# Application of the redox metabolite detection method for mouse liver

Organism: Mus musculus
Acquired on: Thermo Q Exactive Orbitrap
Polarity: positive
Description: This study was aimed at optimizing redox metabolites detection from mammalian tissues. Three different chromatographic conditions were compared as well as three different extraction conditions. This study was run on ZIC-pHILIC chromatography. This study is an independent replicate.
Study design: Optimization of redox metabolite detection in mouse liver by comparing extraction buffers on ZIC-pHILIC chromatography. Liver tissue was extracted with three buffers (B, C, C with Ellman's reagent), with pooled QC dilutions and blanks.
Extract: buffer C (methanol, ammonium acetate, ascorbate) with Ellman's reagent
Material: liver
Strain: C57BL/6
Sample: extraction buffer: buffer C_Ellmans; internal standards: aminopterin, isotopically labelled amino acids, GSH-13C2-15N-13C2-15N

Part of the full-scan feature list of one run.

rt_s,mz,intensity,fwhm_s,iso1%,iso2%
8,130.159,2.0e6,6,-,-
28,130.159,2.5e6,20,-,-
29,114.091,8.6e5,62,-,-
31,74.097,4.7e7,6,-,-
36,74.096,5.2e7,18,-,-
40,74.097,3.8e7,6,-,-
40,130.159,2.7e6,12,-,-
49,130.159,3.1e6,9,-,-
64,130.159,3.7e6,42,-,-
69,74.096,2.9e7,11,-,-
69,102.128,9.5e5,38,-,-
76,74.097,2.4e7,11,-,-
93,74.096,2.0e7,9,-,-
99,74.096,1.9e7,9,-,-
102,237.196,2.9e5,91,-,-
103,339.289,9.0e5,7,24,-
103,337.273,4.8e5,7,-,-
103,866.589,4.1e5,7,-,-
105,627.533,1.7e6,7,45,14
105,904.589,1.7e6,7,55,21
105,836.542,1.4e6,7,54,-
105,812.543,1.3e6,7,43,17
105,385.273,1.1e6,7,29,-
105,577.518,8.2e5,7,37,-
105,808.513,7.0e5,7,55,-
105,599.503,6.9e5,7,39,-
105,838.556,6.8e5,7,55,28
105,887.563,6.4e5,7,64,24
105,884.542,5.5e5,7,81,-
105,784.511,5.4e5,7,43,14
105,84.283,4.8e5,10,-,-
105,810.525,4.0e5,6,-,-
105,86.949,4.0e5,12,-,-
105,902.575,3.9e5,6,-,-
105,575.502,3.9e5,7,42,-
105,625.518,3.6e5,7,37,-
105,636.555,2.9e5,10,38,-
106,89.616,1.1e6,6,-,-
106,876.557,5.2e5,9,52,-
106,634.539,4.2e5,9,28,-
106,930.425,3.7e5,7,66,-
106,610.539,3.6e5,10,57,-
106,658.539,3.4e5,6,47,-
106,859.531,2.9e5,7,67,-
106,902.394,2.9e5,7,57,-
108,764.520,6.6e6,15,52,-
108,790.536,1.8e6,12,49,-
108,792.551,1.2e6,13,41,-
108,84.395,1.1e6,6,-,-
108,738.506,7.4e5,16,64,-
108,762.506,6.1e5,13,42,-
108,531.408,3.3e5,9,33,-
109,834.599,1.1e7,16,50,20
109,804.552,4.2e6,15,56,-
109,740.521,3.0e6,16,41,26
109,89.730,1.2e6,16,-,-
109,716.521,1.1e6,18,42,19
109,89.728,1.1e6,15,-,-
109,854.567,9.0e5,12,55,-
109,794.565,5.6e5,15,-,-
109,89.842,5.0e5,16,-,-
109,536.165,4.8e5,16,46,23
109,84.619,4.1e5,18,-,-
109,92.733,3.2e5,16,-,-
109,684.201,2.6e5,16,-,-
111,806.568,8.0e7,15,51,-
111,782.568,7.2e7,15,48,-
111,756.552,1.2e7,15,45,-
111,832.583,9.9e6,15,54,-
111,780.552,9.5e6,15,50,-
111,84.285,3.8e6,19,-,-
111,830.568,3.1e6,13,52,-
111,84.283,3.0e6,18,-,-
111,89.618,2.6e6,13,-,-
111,768.553,2.6e6,18,48,27
111,86.952,2.3e6,15,-,-
111,89.617,2.3e6,15,-,-
111,86.950,2.0e6,15,-,-
111,84.395,1.4e6,15,-,-
111,184.073,1.3e6,24,10,-
111,87.063,1.1e6,15,-,-
111,87.061,8.7e5,15,-,-
111,796.582,8.4e5,15,-,-
111,754.537,7.8e5,13,54,-
111,778.536,7.1e5,13,54,-
111,87.399,6.6e5,12,-,-
111,794.603,5.5e5,12,62,24
111,820.583,5.3e5,16,64,-
111,87.398,4.3e5,10,-,-
111,828.552,4.3e5,19,56,-
111,84.061,3.7e5,15,-,-
111,792.588,3.6e5,13,48,-
111,768.588,3.5e5,18,54,-
111,860.613,3.5e5,12,52,-
111,87.173,3.2e5,16,-,-
111,89.840,3.0e5,15,-,-
111,92.509,2.8e5,15,-,-
111,84.059,2.8e5,15,-,-
111,858.597,2.7e5,10,-,-
111,86.728,2.7e5,15,-,-
112,758.568,1.1e8,19,46,-
112,760.582,4.4e7,24,39,10
112,784.582,3.1e7,16,43,-
112,786.599,2.2e7,24,47,-
112,810.599,1.8e7,21,52,23
112,732.553,7.6e6,19,44,-
112,84.396,1.7e6,13,-,-
112,89.730,1.1e6,7,-,-
112,744.553,9.0e5,16,-,-
112,87.175,7.9e5,16,-,-
112,90.066,5.3e5,7,-,-
112,84.507,3.8e5,16,-,-
112,90.064,3.7e5,10,-,-
112,87.287,3.5e5,10,-,-
112,87.174,3.1e5,16,-,-
112,399.250,3.0e5,36,34,-
112,87.511,2.9e5,22,-,-
112,818.566,2.9e5,13,-,-
112,759.499,2.8e5,16,-,-
112,798.596,2.6e5,19,42,-
114,734.568,3.6e6,22,41,15
114,730.537,1.6e6,16,42,-
114,772.583,1.2e6,15,49,-
114,806.629,3.9e5,10,-,-
115,393.285,4.3e6,13,23,3
115,376.259,1.6e6,12,23,-
115,84.509,1.1e6,24,-,-
115,746.568,7.7e5,21,56,-
115,87.399,6.0e5,16,-,-
115,84.507,4.5e5,31,-,-
115,797.586,3.1e5,18,-,-
115,442.037,2.9e5,7,-,-
115,706.536,2.7e5,15,55,-
115,125.000,2.7e5,28,-,-
117,788.609,3.7e6,27,31,-
117,449.348,2.9e6,12,28,4
117,421.317,1.4e6,13,24,-
117,763.593,9.3e5,24,24,-
117,814.625,5.4e5,28,39,-
117,84.620,5.3e5,12,-,-
117,745.558,3.9e5,19,-,-
117,650.437,3.1e5,15,49,-
117,731.605,2.8e5,33,-,-
118,703.574,2.6e6,19,42,14
118,621.302,3.6e5,12,-,-
118,304.175,2.9e5,10,-,-
120,526.292,4.7e5,13,35,-
120,361.273,4.0e5,13,-,-
120,774.596,2.6e5,28,-,-
121,583.323,3.5e5,16,38,-
123,502.293,4.8e5,15,44,-
124,568.339,1.9e6,15,35,-
124,482.324,1.3e6,19,28,-
124,428.373,7.9e5,18,25,-
124,546.356,7.4e5,16,36,-
124,552.402,3.0e5,18,-,-
124,478.293,2.7e5,9,29,-
126,524.371,1.7e7,16,30,5
126,520.340,7.3e6,15,32,-
126,544.340,2.9e6,15,35,-
126,426.357,1.3e6,15,27,-
126,480.308,9.4e5,15,27,-
126,454.389,7.2e5,15,36,-
126,228.196,4.3e5,21,-,-
126,464.283,4.3e5,12,35,-
126,500.304,3.0e5,12,-,-
126,482.294,2.8e5,9,-,-
126,538.387,2.7e5,16,-,-
127,496.339,4.3e7,16,27,5
127,74.096,1.6e7,27,-,-
127,522.356,7.1e6,15,27,-
127,454.292,2.2e6,13,21,-
127,252.078,5.8e5,10,-,-
127,510.355,5.5e5,15,24,-
127,398.326,3.2e5,13,28,-
127,113.060,3.1e5,10,-,-
127,542.323,3.0e5,10,-,-
127,424.342,2.9e5,16,-,-
127,236.084,2.8e5,12,-,-
129,125.015,3.3e6,7,-,-
129,494.324,1.2e6,16,34,-
129,127.012,1.1e6,6,-,-
129,400.341,9.0e5,16,27,-
129,518.322,5.5e5,16,36,-
129,251.121,2.9e5,10,-,-
130,115.054,3.0e5,15,-,-
132,238.099,2.3e8,13,14,32
132,414.131,1.1e6,9,19,33
132,220.088,9.1e5,13,22,36
132,499.348,2.6e5,18,-,-
133,235.090,1.6e6,13,14,-
133,239.097,1.0e6,12,-,-
133,514.283,3.6e5,12,-,-
135,531.310,7.6e5,12,24,-
135,813.682,5.5e5,48,-,-
135,597.364,3.9e5,10,-,-
135,165.010,3.7e5,13,-,-
136,125.015,9.2e6,9,9,32
136,254.094,7.0e6,18,15,35
136,163.031,4.4e5,18,-,-
